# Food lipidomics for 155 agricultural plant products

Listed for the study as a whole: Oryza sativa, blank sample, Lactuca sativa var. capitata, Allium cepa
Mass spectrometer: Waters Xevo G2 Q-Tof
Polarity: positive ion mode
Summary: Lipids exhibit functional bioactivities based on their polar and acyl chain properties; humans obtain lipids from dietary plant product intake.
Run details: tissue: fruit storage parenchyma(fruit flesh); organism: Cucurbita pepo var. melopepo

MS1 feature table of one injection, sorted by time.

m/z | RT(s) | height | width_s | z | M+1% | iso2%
851.814 | 710 | 5.4e2 | 2 | - | - | -
450.359 | 710 | 4.8e2 | 1 | - | - | -
311.168 | 710 | 4.6e2 | 3 | - | - | -
251.188 | 711 | 1.2e3 | 4 | - | - | -
171.149 | 711 | 9.8e2 | 8 | - | - | -
825.782 | 711 | 6.3e2 | 5 | - | - | -
877.786 | 711 | 5.7e2 | 7 | - | - | -
235.175 | 711 | 1.2e3 | 2 | - | - | -
782.701 | 711 | 8.7e2 | 2 | - | - | -
862.779 | 711 | 4.7e2 | 3 | - | - | -
825.739 | 711 | 4.5e2 | 2 | - | - | -
838.785 | 711 | 8.7e2 | 2 | - | - | -
195.122 | 711 | 8.2e2 | 2 | - | - | -
237.166 | 711 | 5.3e2 | 3 | - | - | -
338.342 | 712 | 1.2e3 | 9 | - | - | -
691.504 | 712 | 5.5e2 | 4 | - | - | -
371.316 | 712 | 1.0e3 | 5 | - | - | -
130.159 | 712 | 6.3e2 | 2 | - | - | -
520.286 | 712 | 5.3e2 | 6 | - | - | -
990.936 | 712 | 4.9e2 | 3 | 1 | 98 | -
279.163 | 712 | 1.4e3 | 3 | - | - | -
195.130 | 712 | 6.1e2 | 4 | - | - | -
990.954 | 712 | 5.6e2 | 3 | 1 | 27 | -
783.720 | 712 | 5.0e2 | 3 | - | - | -
688.490 | 712 | 1.7e3 | 7 | - | - | -
898.783 | 712 | 5.7e2 | 3 | - | - | -
167.036 | 712 | 4.7e2 | 2 | - | - | -
199.177 | 712 | 4.5e2 | 4 | - | - | -
850.751 | 712 | 4.5e2 | 3 | - | - | -
690.502 | 713 | 1.3e3 | 6 | - | - | -
820.737 | 713 | 6.3e2 | 6 | 1 | 79 | -
902.823 | 713 | 6.2e2 | 1 | - | - | -
449.346 | 713 | 6.2e2 | 4 | - | - | -
107.967 | 713 | 5.6e2 | 1 | - | - | -
391.234 | 713 | 5.5e2 | 2 | - | - | -
293.174 | 713 | 5.2e2 | 3 | - | - | -
450.346 | 713 | 4.8e2 | 2 | - | - | -
900.788 | 713 | 4.7e2 | 2 | - | - | -
849.773 | 713 | 4.6e2 | 8 | - | - | -
519.296 | 713 | 1.4e3 | 12 | - | - | -
399.351 | 713 | 1.3e3 | 4 | 1 | 27 | -
171.151 | 713 | 1.1e3 | 2 | - | - | -
823.760 | 713 | 8.3e2 | 8 | - | - | -
811.753 | 713 | 6.7e2 | 5 | - | - | -
151.097 | 713 | 6.7e2 | 6 | - | - | -
485.435 | 713 | 4.8e2 | 3 | - | - | -
837.763 | 713 | 7.8e2 | 3 | - | - | -
111.094 | 713 | 7.5e2 | 3 | - | - | -
102.096 | 713 | 6.1e2 | 3 | - | - | -
167.033 | 713 | 5.7e2 | 3 | - | - | -
139.052 | 713 | 4.6e2 | 2 | - | - | -
824.769 | 714 | 1.5e3 | 4 | - | - | -
691.517 | 714 | 6.5e2 | 3 | - | - | -
421.319 | 714 | 8.1e2 | 2 | - | - | -
809.748 | 715 | 7.9e2 | 4 | - | - | -
835.749 | 715 | 6.7e2 | 2 | - | - | -
693.439 | 715 | 5.7e2 | 6 | - | - | -
252.185 | 715 | 4.6e2 | 2 | - | - | -
279.157 | 715 | 1.3e3 | 7 | - | - | -
850.779 | 715 | 6.9e2 | 3 | - | - | -
428.388 | 715 | 5.7e2 | 2 | - | - | -
797.738 | 715 | 5.6e2 | 2 | - | - | -
838.775 | 715 | 7.6e2 | 5 | 1 | 59 | -
226.184 | 715 | 6.2e2 | 5 | - | - | -
695.463 | 715 | 5.1e2 | 2 | - | - | -
129.101 | 716 | 1.5e3 | 3 | - | - | -
338.335 | 716 | 1.4e3 | 3 | - | - | -
782.725 | 716 | 9.4e2 | 4 | - | - | -
413.277 | 716 | 7.7e2 | 1 | - | - | -
822.745 | 716 | 1.3e3 | 5 | - | - | -
139.123 | 716 | 4.5e2 | 2 | - | - | -
125.107 | 716 | 4.5e2 | 2 | - | - | -
433.318 | 716 | 8.0e2 | 2 | - | - | -
207.159 | 716 | 6.3e2 | 5 | - | - | -
797.750 | 716 | 4.8e2 | 2 | - | - | -
130.051 | 716 | 4.8e2 | 3 | - | - | -
478.367 | 716 | 4.6e2 | 3 | - | - | -
978.945 | 717 | 4.9e2 | 4 | - | - | -
399.349 | 717 | 1.4e3 | 2 | - | - | -
420.324 | 717 | 1.1e3 | 2 | 1 | 26 | -
810.741 | 717 | 9.8e2 | 19 | - | - | -
235.155 | 717 | 6.4e2 | 2 | - | - | -
780.711 | 717 | 5.8e2 | 5 | - | - | -
185.111 | 717 | 5.0e2 | 2 | - | - | -
990.939 | 717 | 4.7e2 | 5 | - | - | -
825.775 | 717 | 4.8e2 | 5 | - | - | -
199.168 | 717 | 4.5e2 | 2 | - | - | -
420.317 | 717 | 1.4e3 | 7 | - | - | -
517.299 | 717 | 1.3e3 | 2 | - | - | -
836.762 | 717 | 9.8e2 | 10 | - | - | -
808.731 | 717 | 9.7e2 | 4 | - | - | -
167.037 | 717 | 4.7e2 | 2 | - | - | -
279.161 | 718 | 1.4e3 | 9 | - | - | -
848.753 | 718 | 7.3e2 | 3 | - | - | -
900.786 | 718 | 5.6e2 | 1 | 1 | 32 | -
796.734 | 718 | 1.2e3 | 11 | - | - | -
413.262 | 718 | 6.8e2 | 3 | - | - | -
693.450 | 718 | 5.7e2 | 3 | - | - | -
179.068 | 718 | 9.0e2 | 1 | - | - | -
864.798 | 718 | 5.7e2 | 3 | - | - | -
520.307 | 718 | 4.6e2 | 2 | - | - | -
821.741 | 718 | 8.5e2 | 3 | - | - | -
824.763 | 718 | 8.1e2 | 1 | - | - | -
808.745 | 718 | 6.8e2 | 1 | - | - | -
205.087 | 718 | 5.9e2 | 8 | - | - | -
820.751 | 718 | 4.9e2 | 1 | - | - | -
872.751 | 718 | 4.8e2 | 2 | - | - | -
241.203 | 719 | 1.6e3 | 14 | - | - | -
822.754 | 719 | 1.1e3 | 2 | - | - | -
809.738 | 719 | 5.0e2 | 2 | - | - | -
874.782 | 719 | 4.8e2 | 1 | - | - | -
371.322 | 719 | 7.0e2 | 4 | - | - | -
193.141 | 719 | 5.8e2 | 2 | - | - | -
795.723 | 719 | 5.1e2 | 9 | - | - | -
766.666 | 719 | 5.1e2 | 2 | - | - | -
520.292 | 719 | 4.5e2 | 3 | - | - | -
251.182 | 719 | 1.1e3 | 2 | - | - | -
848.776 | 719 | 6.8e2 | 2 | - | - | -
712.485 | 719 | 5.5e2 | 2 | - | - | -
413.269 | 719 | 5.2e2 | 4 | - | - | -
312.360 | 719 | 4.9e2 | 3 | - | - | -
823.727 | 719 | 8.2e2 | 2 | - | - | -
792.695 | 719 | 5.9e2 | 2 | - | - | -
171.131 | 719 | 5.3e2 | 5 | - | - | -
768.722 | 719 | 5.3e2 | 2 | - | - | -
371.310 | 720 | 8.2e2 | 3 | - | - | -
851.799 | 720 | 5.5e2 | 4 | - | - | -
852.792 | 720 | 5.0e2 | 4 | - | - | -
518.305 | 720 | 5.0e2 | 4 | - | - | -
519.285 | 720 | 1.4e3 | 2 | - | - | -
449.339 | 720 | 8.4e2 | 4 | - | - | -
835.750 | 720 | 5.9e2 | 3 | - | - | -
846.758 | 720 | 4.6e2 | 2 | - | - | -
193.145 | 720 | 1.1e3 | 4 | - | - | -
824.748 | 720 | 7.7e2 | 2 | - | - | -
715.503 | 720 | 7.1e2 | 3 | 1 | 55 | -
156.139 | 720 | 6.3e2 | 2 | - | - | -
207.151 | 720 | 5.0e2 | 3 | - | - | -
848.750 | 721 | 9.0e2 | 3 | - | - | -
199.167 | 721 | 4.5e2 | 2 | - | - | -
229.200 | 721 | 4.5e2 | 3 | - | - | -
171.147 | 721 | 1.4e3 | 12 | - | - | -
371.316 | 721 | 1.0e3 | 3 | - | - | -
504.326 | 721 | 6.8e2 | 4 | - | - | -
338.344 | 722 | 8.3e2 | 3 | - | - | -
393.283 | 722 | 7.4e2 | 2 | - | - | -
835.729 | 722 | 6.1e2 | 2 | - | - | -
267.145 | 722 | 9.1e2 | 4 | - | - | -
103.107 | 722 | 4.9e2 | 1 | - | - | -
235.178 | 722 | 4.6e2 | 2 | - | - | -
517.294 | 722 | 1.5e3 | 6 | - | - | -
690.512 | 722 | 1.1e3 | 3 | - | - | -
824.766 | 722 | 9.4e2 | 7 | 1 | 71 | -
689.500 | 722 | 8.6e2 | 2 | - | - | -
413.261 | 722 | 7.9e2 | 4 | - | - | -
157.130 | 722 | 5.5e2 | 2 | - | - | -
850.781 | 722 | 1.3e3 | 3 | - | - | -
834.746 | 722 | 4.6e2 | 1 | - | - | -
519.296 | 723 | 1.8e3 | 8 | - | - | -
836.769 | 723 | 8.0e2 | 5 | - | - | -
849.774 | 723 | 6.9e2 | 2 | - | - | -
275.259 | 723 | 5.4e2 | 7 | - | - | -
193.142 | 723 | 1.0e3 | 2 | - | - | -
428.381 | 723 | 7.2e2 | 11 | - | - | -
237.169 | 723 | 6.1e2 | 1 | - | - | -
195.122 | 723 | 5.0e2 | 3 | - | - | -
156.114 | 723 | 4.9e2 | 7 | - | - | -
139.045 | 723 | 7.2e2 | 2 | - | - | -
837.756 | 723 | 5.4e2 | 2 | - | - | -
712.498 | 723 | 4.5e2 | 4 | - | - | -
129.102 | 723 | 1.8e3 | 8 | - | - | -
399.345 | 723 | 1.6e3 | 6 | 1 | 19 | -
808.747 | 723 | 7.2e2 | 2 | - | - | -
128.106 | 723 | 7.0e2 | 1 | - | - | -
851.780 | 723 | 6.8e2 | 8 | - | - | -
275.168 | 723 | 6.0e2 | 1 | - | - | -
902.825 | 723 | 4.7e2 | 2 | - | - | -
193.146 | 724 | 8.5e2 | 2 | - | - | -
809.735 | 724 | 7.2e2 | 3 | - | - | -
450.347 | 724 | 5.9e2 | 4 | - | - | -
241.701 | 724 | 5.8e2 | 3 | - | - | -
695.461 | 724 | 5.7e2 | 6 | - | - | -
207.157 | 724 | 4.6e2 | 4 | - | - | -
836.741 | 724 | 8.9e2 | 1 | - | - | -
837.766 | 724 | 8.6e2 | 6 | - | - | -
179.069 | 724 | 8.5e2 | 2 | - | - | -
792.710 | 724 | 6.1e2 | 4 | - | - | -
874.776 | 724 | 5.2e2 | 6 | - | - | -
822.750 | 724 | 1.1e3 | 3 | - | - | -
810.761 | 724 | 9.7e2 | 3 | - | - | -
782.717 | 724 | 9.0e2 | 6 | - | - | -
241.706 | 724 | 4.9e2 | 3 | - | - | -
863.777 | 724 | 6.6e2 | 2 | 1 | 37 | -
838.785 | 724 | 6.1e2 | 10 | - | - | -
806.723 | 724 | 4.8e2 | 2 | - | - | -
251.185 | 725 | 1.9e3 | 11 | - | - | -
690.503 | 725 | 1.2e3 | 6 | - | - | -
780.702 | 725 | 5.7e2 | 4 | 1 | 58 | -
876.783 | 725 | 7.9e2 | 5 | - | - | -
689.493 | 725 | 6.8e2 | 3 | - | - | -
